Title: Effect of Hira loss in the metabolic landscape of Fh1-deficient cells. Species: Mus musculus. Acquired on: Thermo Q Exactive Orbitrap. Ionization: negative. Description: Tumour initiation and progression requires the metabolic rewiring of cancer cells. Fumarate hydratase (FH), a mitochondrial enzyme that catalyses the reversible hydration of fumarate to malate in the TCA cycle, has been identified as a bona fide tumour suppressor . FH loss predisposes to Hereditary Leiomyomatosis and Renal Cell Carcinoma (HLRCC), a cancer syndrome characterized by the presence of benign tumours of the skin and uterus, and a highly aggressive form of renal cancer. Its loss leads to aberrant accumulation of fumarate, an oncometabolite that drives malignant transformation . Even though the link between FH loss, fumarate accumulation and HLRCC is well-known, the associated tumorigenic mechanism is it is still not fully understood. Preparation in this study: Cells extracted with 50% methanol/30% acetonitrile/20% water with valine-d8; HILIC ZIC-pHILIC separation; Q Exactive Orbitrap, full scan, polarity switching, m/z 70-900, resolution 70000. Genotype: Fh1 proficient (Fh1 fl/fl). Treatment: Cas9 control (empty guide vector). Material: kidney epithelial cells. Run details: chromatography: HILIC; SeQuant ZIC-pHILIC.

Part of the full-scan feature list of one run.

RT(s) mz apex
610 223.995 8.7e4
610 285.046 8.6e4
611 279.998 5.8e5
611 182.013 5.3e5
611 175.061 3.7e5
611 215.033 2.5e5
611 337.968 2.3e5
611 293.105 1.8e5
611 217.072 1.7e5
611 277.051 1.4e5
611 200.024 1.2e5
611 270.099 1.2e5
611 194.119 1.1e5
611 404.105 1.1e5
611 103.040 9.8e4
611 144.029 9.8e4
612 217.064 1.0e6
612 231.060 9.8e5
612 284.099 8.7e5
612 309.110 6.5e5
612 355.979 5.9e5
612 315.124 4.9e5
612 132.868 2.8e5
612 164.002 2.4e5
612 170.082 2.2e5
612 446.153 2.1e5
612 134.865 1.8e5
612 202.072 1.5e5
612 209.013 1.4e5
612 102.020 1.3e5
612 197.056 1.1e5
612 281.087 1.0e5
612 149.097 1.0e5
612 223.134 8.6e4
613 279.000 7.4e5
613 294.101 6.8e5
613 321.131 5.8e5
613 216.068 2.7e5
613 285.987 2.5e5
613 444.200 2.5e5
613 105.032 2.2e5
613 113.061 1.7e5
613 209.078 1.6e5
613 145.992 1.3e5
613 223.029 1.3e5
613 333.060 1.2e5
613 191.057 1.2e5
613 171.030 1.2e5
613 216.060 1.1e5
613 292.085 1.1e5
613 177.041 1.0e5
613 212.057 8.6e4
614 87.009 4.6e5
614 304.062 3.9e5
614 326.125 1.8e5
616 259.058 3.1e5
616 217.036 1.2e5
617 388.015 3.1e5
617 152.003 3.1e5
617 201.041 2.5e5
617 664.119 2.2e5
617 296.115 2.1e5
617 148.034 1.5e5
617 133.015 1.4e5
617 324.094 1.1e5
617 421.159 1.1e5
617 299.100 1.0e5
617 155.072 8.8e4
618 320.012 6.4e5
618 305.100 4.6e5
618 397.989 1.7e5
618 245.067 1.5e5
618 148.041 1.2e5
618 419.012 1.2e5
618 246.018 1.1e5
618 130.096 9.5e4
619 134.061 2.2e5
619 539.148 1.2e5
619 315.109 8.8e4
619 184.109 8.7e4
620 446.092 5.5e5
620 386.004 2.3e5
620 388.002 1.9e5
620 198.955 1.9e5
620 379.137 1.8e5
620 257.067 1.2e5
620 138.056 9.7e4
621 346.057 1.2e6
621 225.100 2.6e5
621 543.116 1.7e5
621 240.046 1.6e5
621 444.077 1.3e5
621 78.958 1.1e5
621 155.108 1.0e5
621 309.085 1.0e5
623 152.535 1.0e6
623 73.029 4.5e5
623 425.138 2.9e5
623 614.164 2.2e5
623 429.105 1.8e5
623 254.079 1.2e5
623 236.031 1.2e5
623 262.087 1.1e5
623 117.056 8.6e4
624 125.900 3.1e5
624 343.996 1.7e5
624 404.055 1.2e5
625 87.045 1.0e6
625 245.078 3.1e5
625 361.103 2.9e5
625 74.991 1.6e5
625 246.062 1.6e5
625 207.103 1.5e5
625 85.004 9.9e4
626 93.035 1.1e6
626 76.520 8.3e5
626 306.059 6.9e5
626 306.092 4.5e5
626 146.056 4.0e5
626 288.067 2.3e5
626 318.023 1.7e5
626 110.000 1.4e5
626 140.036 1.3e5
627 274.105 9.5e5
627 613.162 8.3e5
627 272.090 7.9e5
627 306.096 5.5e5
627 309.076 5.1e5
627 129.020 4.2e5
627 383.085 2.2e5
627 219.172 2.0e5
627 306.049 2.0e5
627 78.958 1.5e5
627 135.082 1.5e5
627 305.935 1.1e5
628 809.157 6.0e5
628 260.024 4.0e5
629 168.028 1.1e6
629 335.076 5.7e5
629 328.059 5.5e5
629 121.041 3.8e5
629 125.900 2.9e5
629 475.113 2.3e5
631 129.092 1.1e6
631 146.026 4.8e5
631 146.057 3.6e5
631 517.166 3.4e5
631 295.094 3.3e5
631 293.100 2.9e5
631 244.023 1.8e5
631 239.060 1.7e5
632 146.092 5.0e5
632 257.079 2.5e5
632 331.056 1.2e5
632 311.169 9.8e4
633 275.089 7.8e5
633 110.985 6.3e5
633 307.115 4.8e5
633 80.965 3.4e5
633 188.963 2.5e5
633 397.989 1.8e5
633 258.039 1.6e5
633 245.972 1.6e5
633 337.064 1.4e5
633 99.045 1.3e5
633 183.971 9.6e4
633 379.978 9.0e4
634 488.163 5.8e5
634 267.073 4.5e5
634 125.900 2.4e5
634 266.941 2.0e5
634 635.144 1.8e5
634 140.011 1.2e5
634 418.071 1.1e5
635 131.083 4.5e5
635 116.035 2.7e5
635 71.014 2.2e5
635 155.108 1.2e5
635 95.025 9.4e4
636 93.035 1.1e6
636 174.089 7.0e5
636 232.060 2.4e5
636 144.067 1.9e5
636 170.046 1.9e5
636 538.147 1.7e5
636 248.078 1.2e5
636 107.050 1.1e5
636 444.076 1.1e5
636 299.025 9.0e4
636 73.569 8.8e4
637 187.073 2.9e5
637 171.078 1.0e5
637 172.001 9.8e4
637 554.179 8.7e4
639 175.025 7.4e5
639 71.014 2.6e5
639 239.093 1.3e5
639 157.014 1.1e5
639 216.060 1.0e5
639 185.057 9.8e4
639 166.023 9.2e4
639 124.122 8.6e4
640 75.009 4.1e5
640 217.036 1.4e5
640 261.029 1.0e5
640 141.003 1.0e5
640 312.973 9.0e4
640 153.037 8.8e4
641 204.052 7.1e5
641 95.980 3.0e5
641 80.917 1.8e5
641 175.062 1.5e5
641 116.929 1.5e5
641 262.070 1.4e5
641 198.992 1.1e5
641 99.056 1.0e5
641 133.087 9.6e4
641 185.094 9.4e4
641 232.925 9.3e4
641 173.958 8.9e4
642 243.063 5.3e5
642 611.200 1.5e5
642 132.023 1.5e5
642 254.883 1.4e5
642 235.954 1.1e5
642 129.541 9.7e4
642 326.097 8.9e4
643 194.906 4.0e5
643 252.885 1.9e5
643 265.084 1.5e5
643 176.818 1.0e5
644 132.024 3.6e5
644 305.996 3.2e5
644 383.974 2.2e5
644 135.971 1.8e5
644 260.089 1.4e5
644 154.948 1.3e5
644 177.092 9.8e4
644 224.093 8.9e4
646 132.070 1.3e5
646 266.741 1.2e5
646 149.097 1.1e5
646 199.134 9.1e4
646 258.922 8.7e4
647 132.025 6.6e5
647 474.148 6.4e5
647 160.062 5.9e5
647 78.959 4.0e5
647 154.012 2.9e5
647 115.921 9.1e4
648 287.050 5.3e5
648 341.110 3.9e5
648 343.118 3.5e5
649 103.999 8.2e5
649 209.013 6.3e5
649 291.084 3.9e5
649 133.028 3.5e5
649 125.900 2.6e5
649 272.055 1.4e5
649 224.791 8.6e4
650 315.097 3.5e5
650 71.014 1.8e5
650 337.079 1.0e5
650 329.031 1.0e5
651 132.035 4.4e5
651 74.025 3.4e5
651 489.144 2.9e5
651 343.068 1.4e5
651 122.033 1.1e5
651 97.030 9.5e4
653 132.868 1.1e6
653 134.865 6.4e5
653 188.057 4.0e5
653 232.925 2.8e5
653 127.052 2.7e5
653 218.036 2.6e5
653 100.986 2.4e5
653 129.039 1.7e5
653 222.792 1.2e5
653 187.025 1.2e5
653 342.084 1.1e5
653 206.047 1.0e5
653 256.087 8.9e4
654 154.028 2.5e5
654 190.016 1.1e5
654 260.037 1.0e5
655 114.020 8.8e5
655 159.030 3.5e5
655 200.070 3.0e5
655 175.038 2.2e5
655 95.962 1.5e5
655 194.082 1.1e5
655 221.151 9.6e4
656 73.029 3.6e5
656 334.126 2.5e5
656 251.166 1.8e5
656 196.073 1.3e5
656 242.080 1.2e5
657 168.043 1.1e6
657 228.065 7.2e5
657 226.049 4.9e5
657 343.092 2.5e5
657 322.037 1.2e5
657 213.017 9.9e4
657 229.060 9.5e4
658 93.035 1.1e6
658 156.031 3.2e5
658 365.126 2.4e5
659 152.012 1.0e6
659 280.036 7.6e5
659 427.126 3.4e5
659 548.193 2.7e5
659 138.980 1.6e5
659 181.015 1.0e5
659 98.974 1.0e5
659 213.186 8.8e4
661 243.099 6.7e5
661 382.551 4.6e5
661 95.962 1.7e5
661 766.110 1.6e5
661 576.214 9.5e4
662 296.039 1.6e5
662 283.106 1.6e5
662 423.031 1.3e5
662 180.952 9.5e4
663 217.083 8.5e5
663 104.035 6.6e5
663 131.035 5.0e5
663 132.868 3.3e5
663 349.121 3.3e5
663 125.900 2.8e5
663 231.063 1.8e5
663 214.049 1.7e5
663 134.865 1.5e5
663 148.050 1.1e5
663 449.108 1.1e5
663 188.057 1.0e5
663 222.792 9.9e4
664 129.092 8.6e5
664 74.025 2.8e5
664 154.037 1.9e5
664 211.062 1.2e5
665 84.009 8.9e5
665 173.009 8.6e5
665 112.041 6.5e5
665 111.009 2.7e5
665 135.030 1.2e5
665 225.077 1.1e5
665 137.025 9.3e4
666 202.036 7.0e5
666 184.025 9.3e4
668 103.999 8.7e5
668 293.177 3.5e5
668 159.067 2.4e5
668 227.093 1.5e5
668 189.077 1.1e5
668 240.144 1.0e5
668 238.128 9.7e4
668 126.056 8.6e4
669 247.094 1.1e6
669 280.104 5.6e5
669 284.099 2.5e5
669 241.072 1.9e5
669 298.115 1.9e5
669 164.036 1.9e5
669 216.088 1.8e5
669 248.078 1.6e5
669 224.024 1.5e5
669 191.057 1.5e5
669 545.189 1.4e5
670 154.062 1.0e6
670 243.028 2.1e5
670 141.067 1.4e5
670 231.051 1.4e5
670 254.104 1.3e5
670 296.114 1.3e5
670 124.008 1.2e5
670 306.063 1.1e5
670 386.183 1.1e5
670 194.119 9.7e4
670 155.072 9.5e4
670 188.093 9.4e4
671 269.090 8.1e5
671 190.018 7.9e5
671 242.052 5.7e5
671 349.162 5.1e5
671 167.997 4.3e5
671 329.125 3.9e5
671 288.084 3.0e5
671 306.059 2.5e5
671 201.077 2.5e5
671 217.072 1.8e5
671 725.253 1.8e5
671 88.988 1.7e5
671 418.173 1.6e5
671 370.082 1.5e5
671 127.052 1.4e5
671 242.104 1.0e5
671 162.041 9.9e4
671 174.077 9.9e4
